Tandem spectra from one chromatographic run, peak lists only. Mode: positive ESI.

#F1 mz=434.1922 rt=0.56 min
129.1437:0.15
145.0736:0.10
159.0247:0.10
161.0990:0.08
178.0853:0.12
183.1125:0.11
201.0709:0.08
218.0023:0.08
254.0247:0.10
306.1347:0.17
319.0608:0.14
322.0551:0.17
334.1567:0.09
343.2085:0.11
368.0479:0.08
375.1538:0.08
377.2199:0.08
385.8669:0.10
386.1345:0.08
389.0661:0.12
415.2407:0.11
434.1872:1.00

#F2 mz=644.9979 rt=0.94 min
260.0399:0.54
272.8137:0.49
287.1610:0.62
310.9939:0.49
331.1775:0.59
366.9252:0.95
376.9994:0.64
387.8842:0.64
475.9835:0.44
484.0952:0.44
501.5139:1.00
527.9828:0.51
538.7162:0.54
540.2964:0.95
555.5004:0.51
564.9318:0.49
571.0507:0.95
579.3960:0.97
581.9986:0.64
609.0815:0.44
622.0312:0.46
624.9310:0.62

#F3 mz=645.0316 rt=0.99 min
184.0644:0.95
219.0694:0.59
257.0932:0.59
270.9892:0.66
275.0439:0.52
299.0460:0.57
321.2255:0.57
323.9244:0.84
359.9286:0.41
360.9937:0.43
475.9608:0.55
476.8078:0.43
504.1615:0.66
510.0280:0.41
516.0286:0.73
522.9658:1.00
544.1404:0.50
561.8442:0.82
562.4363:0.45
571.0982:0.98
618.2231:0.59
625.1528:0.45

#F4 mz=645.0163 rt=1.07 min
279.1344:0.30
314.2148:0.43
336.8433:0.39
359.9077:0.30
397.9591:0.43
472.5043:0.59
494.9861:0.32
498.0858:0.48
518.0723:0.43
524.0186:0.50
547.8755:0.57
549.9620:0.88
558.3970:0.34
566.0637:0.34
569.8713:0.50
571.4461:1.00
574.8515:0.38
599.8415:0.29
641.5029:0.39
642.0162:0.29
643.0345:0.32

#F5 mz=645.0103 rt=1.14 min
357.1171:0.37
396.4886:0.53
405.0236:0.35
462.9122:0.50
486.0329:0.39
507.0776:0.27
526.0168:0.32
536.8845:0.26
540.1727:0.40
557.3567:0.29
602.0341:0.32
645.0174:1.00

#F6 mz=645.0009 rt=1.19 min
250.8689:0.40
269.0483:0.41
272.7942:0.43
276.9057:0.38
364.0349:0.50
398.9858:0.48
401.8718:0.67
404.4588:0.55
412.7782:0.36
424.9575:0.41
446.9508:0.34
465.2605:0.53
468.0976:0.38
470.8337:0.55
509.3839:0.55
524.7707:0.33
566.4064:0.43
568.0560:0.41
593.3749:0.45
602.9295:0.74
607.2303:0.34
645.0095:1.00

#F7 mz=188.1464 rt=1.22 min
84.0833:0.14
86.0970:0.83
114.0860:0.17
114.9184:0.24
128.0836:0.30
128.1068:1.00
135.9489:0.21
136.9518:0.35
141.9611:0.28
145.1331:0.73
145.9940:0.20
146.1352:0.23
163.9389:0.17
166.9991:0.19
188.1467:0.97

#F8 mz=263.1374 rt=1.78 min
86.0939:0.02
110.8707:0.02
141.0221:0.03
177.9545:0.03
222.8513:0.02
226.1160:0.03
229.0058:0.03
243.0910:0.03
257.0309:0.02
261.1309:1.00
263.1374:0.32

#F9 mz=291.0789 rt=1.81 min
115.0083:0.06
126.0907:0.08
150.0694:0.07
165.0173:0.07
167.0939:0.08
184.0921:0.07
192.9053:0.07
195.0480:0.05
211.0676:0.05
214.9396:0.06
219.0881:0.07
221.0636:0.07
231.0334:0.08
249.0336:0.07
251.0829:0.06
265.0908:0.04
282.9156:0.06
289.0482:0.05
289.0892:1.00
291.0778:0.50

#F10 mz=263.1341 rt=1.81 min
121.0655:0.02
176.8537:0.03
237.0626:0.03
239.0259:0.02
261.1318:1.00
263.1355:0.25

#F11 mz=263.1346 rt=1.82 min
114.0908:0.04
261.0991:0.04
261.1315:1.00
263.1367:0.25

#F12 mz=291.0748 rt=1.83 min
115.0056:0.06
132.0651:0.06
156.1071:0.09
158.9279:0.05
177.0443:0.07
189.0522:0.10
205.0354:0.07
207.0461:0.12
207.9230:0.08
208.0546:0.06
221.0543:0.09
247.0897:0.10
249.9820:0.08
251.1586:0.08
253.0770:0.08
254.1119:0.07
268.0737:0.06
272.0527:0.07
274.9024:0.07
289.0353:0.07
289.0915:1.00
291.0707:0.41

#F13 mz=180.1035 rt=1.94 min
82.0699:0.08
95.9798:0.13
110.0950:0.20
134.9563:0.07
145.0446:0.06
152.0647:0.06
157.9546:0.07
160.0352:0.11
161.0924:0.05
171.0961:1.00
176.0670:0.17
180.1031:0.89

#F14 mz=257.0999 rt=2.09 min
84.0800:0.07
117.0737:0.08
122.0551:0.05
131.0960:0.05
133.0907:0.14
137.0693:0.10
143.0828:0.08
179.0606:0.06
196.0973:0.09
205.0028:0.08
205.0401:0.06
212.1545:0.08
225.0738:0.08
232.9207:0.07
239.1022:0.06
239.1517:0.15
257.0993:1.00

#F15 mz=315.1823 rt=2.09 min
89.0603:0.08
103.0373:0.62
107.0726:0.07
131.0253:0.06
133.0867:0.13
147.0675:0.53
158.9245:0.07
177.1051:0.07
191.0889:0.36
201.0419:0.06
234.8908:0.07
237.0601:0.06
239.1496:0.11
245.1388:0.07
251.1570:0.07
264.1552:0.07
279.1433:1.00
280.1489:0.11
287.1675:0.07
297.1563:0.29
298.0638:0.06
313.1516:0.08

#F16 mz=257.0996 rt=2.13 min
107.0528:0.07
126.0876:0.07
133.0837:0.06
140.0723:0.13
158.9320:0.05
171.0396:0.08
195.0834:0.05
199.0074:0.07
201.0873:0.06
203.0400:0.06
212.9907:0.10
217.0376:0.07
232.9322:0.07
235.0573:0.12
239.1379:0.10
247.0457:0.07
247.0837:0.08
257.1009:1.00

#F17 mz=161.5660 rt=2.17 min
101.9961:0.06
103.0463:0.11
113.0378:0.08
117.0349:0.08
117.0738:0.08
119.0009:0.07
120.0296:0.10
122.0396:0.09
126.0422:0.48
137.0126:0.08
139.0518:1.00
140.0606:0.09
144.9939:0.07
145.0175:0.25
148.0537:0.25

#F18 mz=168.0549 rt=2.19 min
84.9605:0.43
95.0251:0.06
102.9711:0.05
117.0444:0.10
120.9774:0.06
125.9885:0.10
126.9892:0.04
127.0058:0.04
127.9611:0.04
128.9687:0.06
129.0212:0.05
133.0330:0.06
139.0514:0.43
145.0589:0.06
146.0443:0.17
148.0563:0.23
148.9376:0.03
168.0539:1.00

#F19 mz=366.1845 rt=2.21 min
135.0077:0.07
138.0531:0.09
170.0436:0.11
173.0168:0.10
184.0106:0.11
192.0660:0.14
210.1614:0.14
217.1192:0.09
233.0783:0.10
235.0829:0.07
243.1609:0.13
277.0981:0.23
320.1087:0.07
321.1169:0.37
322.1253:0.10
337.2030:0.13
347.1714:1.00
348.0696:0.12
348.1729:0.28
355.3787:0.10
359.1902:0.13
360.9030:0.10

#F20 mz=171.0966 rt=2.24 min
83.0747:0.07
86.0624:0.06
117.0727:0.05
129.9816:0.04
130.0048:0.03
131.9750:0.06
136.0716:0.04
141.0897:0.06
143.0450:0.06
146.0637:0.07
148.0207:0.14
150.0718:0.06
152.0672:0.03
155.9701:0.04
163.0809:0.09
171.0992:1.00

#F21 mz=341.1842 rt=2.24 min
115.0324:0.06
129.0703:0.09
155.0735:0.06
160.0798:0.08
163.1261:0.07
173.1450:0.08
193.0904:0.09
214.1375:0.08
224.1148:0.08
225.1305:0.15
250.1110:0.07
253.1287:0.07
256.0147:0.09
262.1375:0.07
267.1365:0.09
294.1789:0.10
305.8651:0.07
306.1340:0.09
323.1787:0.14
331.0901:0.07
331.2214:0.11
341.1857:1.00

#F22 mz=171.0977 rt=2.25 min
84.9446:0.06
84.9620:0.05
97.9918:0.03
111.0639:0.04
126.9659:0.02
130.0069:0.03
132.0037:0.03
136.0768:0.06
137.9632:0.03
138.9725:0.05
143.9969:0.04
148.0272:0.03
153.0658:0.03
158.0596:0.05
160.0747:0.05
165.0102:0.03
166.9926:0.03
171.0970:1.00

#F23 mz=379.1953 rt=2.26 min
214.1281:0.08
306.1115:0.07
307.1649:0.09
317.1447:0.05
320.9980:0.04
323.0116:0.07
332.1382:0.08
335.9457:0.07
336.9717:0.05
344.1202:0.05
346.0213:0.06
350.0247:0.05
355.9958:0.06
359.1745:0.06
360.1531:0.06
361.1424:0.10
361.1648:0.12
376.2001:0.08
377.1423:0.49
377.2085:0.07
379.1898:1.00

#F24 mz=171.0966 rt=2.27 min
81.0585:0.03
82.0647:0.04
83.0683:0.03
84.9619:0.06
86.0602:0.06
102.9704:0.04
107.0709:0.04
107.0867:0.04
111.1203:0.06
116.0349:0.03
130.0067:0.07
132.0016:0.03
139.0163:0.04
146.9558:0.04
152.9603:0.03
162.0798:0.04
171.0964:1.00

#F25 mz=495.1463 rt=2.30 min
125.0953:0.04
179.1306:0.03
204.0633:0.04
205.0396:0.03
229.9945:0.03
239.0885:0.04
243.1253:0.05
269.0947:0.04
287.1542:0.03
294.8976:0.03
327.1384:0.03
331.7017:0.03
338.1719:0.05
368.8588:0.03
375.2061:0.03
376.1949:0.03
415.1870:0.05
420.1186:0.03
436.9675:0.03
462.3550:0.03
493.1402:0.04
495.1486:1.00

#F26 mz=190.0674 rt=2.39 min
116.0110:0.06
121.9684:0.05
129.0910:0.07
139.0514:0.21
144.9554:0.05
147.0657:0.05
153.0524:0.05
155.1052:0.06
161.0658:0.37
163.0201:0.04
188.0749:0.08
190.0679:1.00

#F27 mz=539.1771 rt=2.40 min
87.0400:0.04
155.0685:0.04
163.0113:0.04
188.0421:0.03
228.9016:0.04
240.9906:0.04
250.9021:0.03
281.1292:0.03
286.9343:0.03
297.1545:0.03
304.0971:0.04
324.0085:0.03
325.1864:0.03
332.1490:0.04
350.1554:0.03
419.2232:0.06
420.2243:0.04
433.1859:0.03
439.2377:0.09
519.9993:0.04
537.1367:0.04
539.1749:1.00

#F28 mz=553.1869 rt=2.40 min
133.0861:0.09
181.0897:0.10
228.9165:0.08
289.0724:0.12
293.0811:0.09
321.1205:0.07
325.2166:0.08
346.1008:0.07
371.2244:0.16
385.1412:0.07
406.1042:0.09
414.1284:0.07
419.0443:0.07
438.2375:0.09
473.2153:0.09
516.6307:0.08
533.2138:0.07
534.2792:0.07
547.9829:0.10
550.2457:0.10
551.2599:0.10
553.1857:1.00

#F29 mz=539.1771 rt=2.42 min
95.0456:0.03
118.0643:0.02
124.9978:0.03
135.1150:0.02
157.0834:0.02
162.9730:0.03
166.0495:0.03
187.0161:0.03
211.0504:0.02
217.1111:0.02
231.0275:0.03
282.1250:0.02
401.9029:0.02
419.2323:0.13
420.2318:0.06
432.0301:0.03
437.2351:0.06
438.2197:0.03
439.2591:0.05
445.5266:0.02
536.2817:0.03
539.1740:1.00

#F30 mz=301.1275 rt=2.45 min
89.0587:0.05
110.8829:0.09
115.0521:0.05
150.0537:0.05
151.1078:0.06
157.0832:0.06
175.0241:0.05
176.0717:0.05
195.0330:0.05
207.0562:0.06
218.2037:0.07
231.0512:0.05
239.1190:0.05
243.0790:0.05
261.1215:0.07
281.1508:0.05
284.0821:0.10
284.1801:0.08
292.1423:0.05
299.1473:0.06
299.2639:0.05
301.1277:1.00

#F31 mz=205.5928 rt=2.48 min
89.0597:0.05
108.0419:0.03
113.0386:0.04
126.0448:0.12
137.0123:0.03
139.0536:0.14
145.0163:0.16
148.0568:0.08
161.0622:0.59
163.0275:0.16
164.0332:0.04
181.0369:0.04
182.9780:0.03
183.0771:1.00
184.0807:0.09
189.0464:0.14

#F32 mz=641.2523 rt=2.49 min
89.0606:0.15
133.0862:0.24
156.0126:0.09
157.0155:0.02
177.1121:0.17
221.1401:0.03
271.0316:0.12
272.0383:0.03
371.2267:1.00
372.2291:0.16
373.2281:0.03

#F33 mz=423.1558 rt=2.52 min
190.0413:0.03
207.0556:0.05
221.0701:0.04
251.0784:0.05
270.0764:0.03
277.0813:0.03
283.3418:0.03
291.1135:0.03
305.1551:0.04
313.1947:0.03
317.0702:0.03
317.1541:0.03
321.1239:0.06
327.2245:0.04
328.9193:0.03
352.1411:0.03
363.1629:0.23
406.0566:0.03
420.9470:0.03
421.1056:0.04
421.1687:1.00
423.1554:0.64

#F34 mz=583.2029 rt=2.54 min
227.1288:0.08
271.0297:0.05
291.8251:0.05
294.9788:0.05
310.1730:0.05
312.1781:0.05
407.0107:0.05
463.2431:0.18
464.2582:0.06
481.2590:0.18
483.2637:0.08
488.0208:0.06
501.0640:0.06
507.9537:0.05
524.5665:0.06
525.2789:0.05
534.1542:0.05
561.2116:0.05
567.2845:0.11
568.2744:0.09
581.0522:0.07
583.1995:1.00

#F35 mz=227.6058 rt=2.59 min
119.0045:0.05
123.9198:0.04
126.0441:0.08
134.0949:0.05
137.0116:0.05
139.0501:0.20
145.0178:0.14
146.0202:0.04
148.0561:0.11
161.0659:0.30
163.0276:0.21
174.0706:0.08
180.1022:0.14
181.0399:0.11
183.0782:0.50
189.0413:0.30
196.0834:0.04
205.0419:0.11
205.0914:1.00
207.0547:0.60
208.0943:0.06
225.0634:0.05

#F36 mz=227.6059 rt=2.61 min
100.9900:0.05
137.0132:0.04
139.0514:0.23
145.0155:0.27
148.0595:0.05
160.0552:0.10
161.0635:0.28
163.0279:0.26
163.9414:0.05
180.0994:0.12
181.0378:0.13
182.0720:0.05
183.0790:0.52
186.9626:0.04
189.0440:0.22
190.0429:0.07
198.1108:0.06
204.9706:0.06
205.0637:0.08
205.0904:1.00
207.0536:0.44
208.0588:0.09

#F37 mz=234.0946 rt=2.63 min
117.0374:0.07
123.0261:0.06
126.0385:0.07
133.0490:0.05
139.0520:0.12
147.0396:0.19
160.0424:0.07
161.0706:0.21
171.0374:0.06
174.0720:0.13
177.0557:0.06
182.0601:0.06
183.0769:0.19
196.0886:0.06
197.0361:0.07
205.0382:0.07
205.0913:0.27
209.0493:0.09
212.0811:0.12
213.0820:0.09
221.0681:0.05
234.0935:1.00

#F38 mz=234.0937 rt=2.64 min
117.0380:0.07
139.0546:0.14
145.0155:0.06
147.0381:0.12
148.0812:0.04
150.1435:0.07
161.0642:0.17
174.0708:0.13
179.0212:0.05
181.0395:0.04
183.0781:0.31
190.0699:0.07
200.0145:0.04
202.8691:0.05
205.0152:0.08
205.0911:0.12
207.0403:0.07
207.9791:0.10
212.0790:0.08
225.0604:0.07
229.9538:0.06
234.0939:1.00

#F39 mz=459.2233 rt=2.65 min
87.0461:0.04
89.0606:0.02
103.0375:0.07
133.0858:0.05
147.0417:0.02
175.1014:0.02
219.1272:0.02
225.0917:0.06
239.1489:0.03
323.1642:0.02
324.1612:0.04
336.1546:0.02
342.9010:0.02
364.1533:0.03
371.2266:0.08
380.1688:0.03
397.2145:0.03
441.2156:0.05
443.2055:0.13
444.2080:0.02
457.1733:0.02
459.2235:1.00

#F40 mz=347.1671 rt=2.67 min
82.0761:0.03
109.0999:0.03
145.0668:0.03
166.0900:0.03
171.0361:0.03
186.0853:0.04
187.1510:0.05
198.1566:0.03
215.1388:0.04
227.1997:0.03
267.0855:0.03
275.0660:0.03
285.1132:0.04
290.1017:0.03
292.0495:0.03
300.0728:0.04
337.1437:0.04
338.1852:0.05
345.1113:0.03
345.1523:0.22
345.2240:0.05
347.1676:1.00

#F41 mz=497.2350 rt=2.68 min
319.1389:0.02
494.2624:0.02
495.2423:0.92
497.2371:1.00

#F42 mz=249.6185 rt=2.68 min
89.0584:0.06
130.0479:0.04
136.9663:0.05
139.0506:0.17
143.0011:0.09
145.0182:0.31
161.0642:0.31
163.0278:0.22
166.9896:0.05
174.0731:0.10
181.0385:0.14
183.0775:0.16
189.0419:0.29
196.0840:0.08
205.0914:0.70
206.0925:0.08
207.0547:0.37
218.0961:0.10
225.0605:0.08
227.1032:1.00
231.0540:0.04
233.0691:0.43

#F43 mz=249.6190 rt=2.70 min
89.0602:0.07
126.0452:0.06
139.0520:0.13
143.0028:0.07
145.0168:0.27
161.0665:0.38
163.0271:0.19
174.0706:0.07
181.0413:0.08
183.0776:0.20
189.0447:0.19
196.0864:0.19
205.0340:0.04
205.0900:0.44
207.0541:0.49
215.0616:0.05
218.0988:0.05
225.0653:0.13
227.1039:1.00
228.1083:0.05
231.0557:0.04
233.0697:0.45

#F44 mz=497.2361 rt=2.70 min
437.2337:0.04
495.2412:1.00
497.2356:0.53

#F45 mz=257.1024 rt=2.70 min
89.0569:0.21
123.0875:0.13
132.9589:0.15
138.0315:0.18
146.0399:0.13
147.0389:0.67
159.0513:0.19
160.0455:0.36
160.9897:0.26
161.0657:0.50
169.0531:0.15
174.0816:0.15
182.0582:0.41
201.0126:0.13
205.0093:0.21
205.0855:0.20
221.0630:0.18
235.1047:0.13
247.0144:0.13
248.9000:0.14
249.0419:0.22
257.1033:1.00

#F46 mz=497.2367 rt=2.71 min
437.2342:0.11
438.2411:0.03
495.2419:1.00
497.2388:0.16

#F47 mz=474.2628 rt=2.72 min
87.0440:0.03
89.0599:0.32
103.0394:0.04
133.0857:0.37
134.0898:0.02
177.1124:0.19
221.1382:0.06
265.1645:0.03
371.2264:0.03
415.2536:0.03
459.2800:1.00
460.2837:0.13

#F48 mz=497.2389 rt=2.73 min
437.2353:0.10
438.2375:0.02
495.2411:1.00
497.2416:0.09

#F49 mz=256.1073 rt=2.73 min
89.0627:0.08
104.0314:0.08
131.0815:0.07
139.0542:0.09
146.0415:0.16
147.0363:0.08
159.0784:0.10
159.1179:0.07
161.0651:0.23
163.0315:0.07
174.0722:0.12
177.0573:0.08
181.0871:0.07
201.0723:0.07
203.0741:0.07
205.0877:0.23
207.0544:0.10
227.1042:0.14
233.0458:0.07
233.8038:0.09
247.0924:0.08
256.1067:1.00

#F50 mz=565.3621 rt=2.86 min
87.0437:0.03
89.0599:0.34
131.0702:0.02
133.0857:0.40
134.0892:0.02
177.1118:0.20
221.1386:0.06
265.1642:0.05
309.1907:0.03
353.2165:0.03
397.2426:0.02
503.3064:0.02
547.3324:1.00
548.3354:0.27
549.3383:0.07
565.3622:0.43

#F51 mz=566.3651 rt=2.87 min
87.0446:0.02
89.0599:0.25
133.0859:0.28
134.0889:0.02
177.1121:0.14
221.1374:0.04
265.1643:0.03
309.1914:0.03
547.3323:0.67
548.3356:0.16
549.3383:0.04
564.3591:1.00
566.3652:0.06

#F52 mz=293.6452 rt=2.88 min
89.0583:0.07
139.0509:0.10
145.0178:0.22
161.0643:0.20
163.0283:0.18
174.0728:0.06
181.0383:0.14
183.0788:0.20
189.0427:0.15
196.0864:0.21
205.0904:0.12
207.0533:0.44
218.0991:0.16
227.1059:0.12
233.0697:0.51
240.1141:0.12
249.1186:0.22
251.0809:0.34
262.1233:0.07
271.1304:1.00
272.1376:0.09
277.0959:0.37

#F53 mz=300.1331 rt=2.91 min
80.0135:0.13
123.1565:0.10
133.0352:0.08
146.0407:0.13
147.0379:0.09
147.1140:0.12
168.0569:0.09
179.9990:0.08
183.1095:0.10
200.1265:0.12
204.0723:0.08
205.0897:0.08
211.0706:0.09
225.0894:0.08
249.0419:0.15
258.9657:0.12
261.1530:0.11
269.1446:0.12
283.0984:0.11
284.1020:0.14
289.0440:0.12
300.1312:1.00

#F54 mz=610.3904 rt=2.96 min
87.0436:0.03
89.0597:0.26
133.0858:0.31
177.1121:0.13
221.1382:0.03
265.1648:0.02
591.3586:0.44
592.3610:0.12
593.3631:0.02
608.3854:1.00
610.3900:0.06

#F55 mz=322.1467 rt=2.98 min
89.0590:0.25
103.0354:0.07
139.0582:0.09
146.0453:0.08
147.0383:0.08
151.0678:0.08
164.0687:0.15
168.0617:0.14
182.0847:0.10
204.0627:0.07
205.0950:0.07
218.0978:0.07
220.0859:0.08
225.0881:0.15
227.0940:0.07
233.0677:0.07
247.1159:0.09
249.1291:0.07
251.0802:0.10
271.1306:0.07
293.0617:0.10
322.1452:1.00

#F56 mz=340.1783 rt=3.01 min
89.0600:0.03
129.0539:0.01
133.0837:0.02
144.0728:0.01
166.0844:0.02
177.0877:0.01
177.1105:0.01
188.1029:0.01
189.0346:0.01
189.1045:0.01
199.0943:0.01
207.0574:0.01
232.1305:0.01
251.0766:0.01
294.7350:0.01
329.1863:0.01
329.6918:0.01
337.1627:0.01
337.6680:0.04
338.1728:0.08
338.6731:0.01
340.1791:1.00

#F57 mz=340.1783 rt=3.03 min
89.0594:0.04
90.0625:0.01
133.0868:0.02
144.0774:0.03
163.0248:0.01
166.0910:0.02
177.1130:0.02
188.1028:0.01
208.0620:0.01
219.0814:0.01
251.0778:0.01
277.0945:0.01
315.6628:0.01
329.6918:0.01
337.1700:0.01
337.6657:0.01
338.1732:0.06
338.6710:0.02
340.1781:1.00

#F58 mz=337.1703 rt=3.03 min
89.0599:0.16
133.0854:0.11
144.0772:0.08
166.0903:0.07
177.1094:0.04
188.1039:0.08
189.0414:0.02
207.0516:0.02
210.1162:0.03
218.1027:0.02
232.1270:0.02
233.0697:0.02
240.1137:0.03
251.0800:0.05
262.1248:0.03
277.0964:0.03
293.1436:0.03
315.1595:0.10
315.6605:0.02
321.1217:0.03
329.1862:0.05
337.1699:1.00

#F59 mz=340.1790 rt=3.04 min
89.0617:0.02
90.0633:0.01
91.0769:0.01
133.0833:0.02
144.0774:0.02
166.0888:0.01
167.0929:0.01
169.0489:0.01
173.1163:0.01
177.1124:0.02
182.0780:0.01
195.0606:0.01
211.1165:0.01
221.1108:0.01
251.1529:0.01
265.1606:0.01
277.1017:0.01
303.8905:0.01
329.6809:0.01
337.6725:0.01
338.1737:0.04
340.1788:1.00

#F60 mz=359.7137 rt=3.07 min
89.0596:1.00
133.0871:0.58
134.0900:0.07
144.0777:0.38
166.0894:0.49
177.1121:0.26
188.1031:0.37
189.0433:0.09
207.0538:0.10
210.1175:0.19
221.1379:0.07
232.1275:0.11
233.0677:0.08
240.1126:0.05
251.0809:0.10
254.1428:0.10
277.0947:0.07
337.1692:0.15
337.6721:0.06
340.7088:0.08
351.2012:0.48
351.7005:0.15

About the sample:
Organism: Homo sapiens
MS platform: maXis
Study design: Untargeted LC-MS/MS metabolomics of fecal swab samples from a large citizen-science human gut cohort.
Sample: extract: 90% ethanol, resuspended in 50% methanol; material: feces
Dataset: AmericanGut3K dataset
